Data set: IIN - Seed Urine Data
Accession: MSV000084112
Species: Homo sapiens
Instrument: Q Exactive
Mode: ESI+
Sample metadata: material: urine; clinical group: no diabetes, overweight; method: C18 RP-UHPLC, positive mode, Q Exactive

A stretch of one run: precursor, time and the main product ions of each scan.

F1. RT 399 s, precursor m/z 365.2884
| m/z | norm. int. |
| :--- | :--- |
| 80.948 | 4 |
| 83.022 | 17 |
| 89.877 | 3 |
| 305.256 | 10 |
| 365.288 | 100 |

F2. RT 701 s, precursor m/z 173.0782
| m/z | norm. int. |
| :--- | :--- |
| 53.943 | 6 |
| 86.097 | 10 |
| 132.055 | 29 |
| 173.079 | 100 |

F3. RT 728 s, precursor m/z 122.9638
| m/z | norm. int. |
| :--- | :--- |
| 56.965 | 37 |
| 61.040 | 9 |
| 70.013 | 13 |
| 79.018 | 100 |
| 88.023 | 60 |

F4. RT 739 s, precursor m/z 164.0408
| m/z | norm. int. |
| :--- | :--- |
| 56.965 | 4 |
| 61.040 | 11 |
| 84.960 | 50 |
| 91.964 | 4 |
| 93.960 | 3 |
| 98.987 | 7 |
| 100.076 | 4 |
| 102.970 | 12 |
| 113.964 | 6 |
| 116.952 | 4 |
| 116.966 | 4 |
| 116.997 | 12 |
| 118.967 | 7 |
| 119.975 | 7 |
| 120.981 | 6 |
| 131.974 | 3 |
| 132.969 | 5 |
| 135.007 | 19 |
| 136.985 | 4 |
| 138.981 | 5 |
| 139.029 | 11 |
| 139.982 | 8 |
| 140.030 | 3 |
| 140.972 | 9 |
| 141.025 | 100 |
| 164.041 | 37 |

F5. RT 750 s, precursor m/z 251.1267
| m/z | norm. int. |
| :--- | :--- |
| 61.040 | 11 |
| 111.044 | 4 |
| 114.066 | 4 |
| 132.969 | 3 |
| 148.977 | 4 |
| 150.936 | 39 |
| 168.946 | 100 |
| 174.992 | 4 |
| 191.982 | 14 |
| 193.002 | 12 |
| 208.955 | 18 |
| 209.010 | 5 |
| 209.117 | 22 |
| 210.003 | 4 |
| 210.967 | 29 |
| 211.107 | 6 |
| 215.083 | 3 |

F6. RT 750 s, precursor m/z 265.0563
| m/z | norm. int. |
| :--- | :--- |
| 84.960 | 17 |
| 90.948 | 4 |
| 98.986 | 6 |
| 101.986 | 4 |
| 102.970 | 4 |
| 116.997 | 10 |
| 130.050 | 8 |
| 134.961 | 4 |
| 135.008 | 8 |
| 144.992 | 36 |
| 148.988 | 4 |
| 149.972 | 4 |
| 163.003 | 100 |
| 177.967 | 26 |
| 181.013 | 12 |
| 191.994 | 3 |
| 194.995 | 3 |
| 195.977 | 9 |
| 205.024 | 14 |
| 210.005 | 13 |
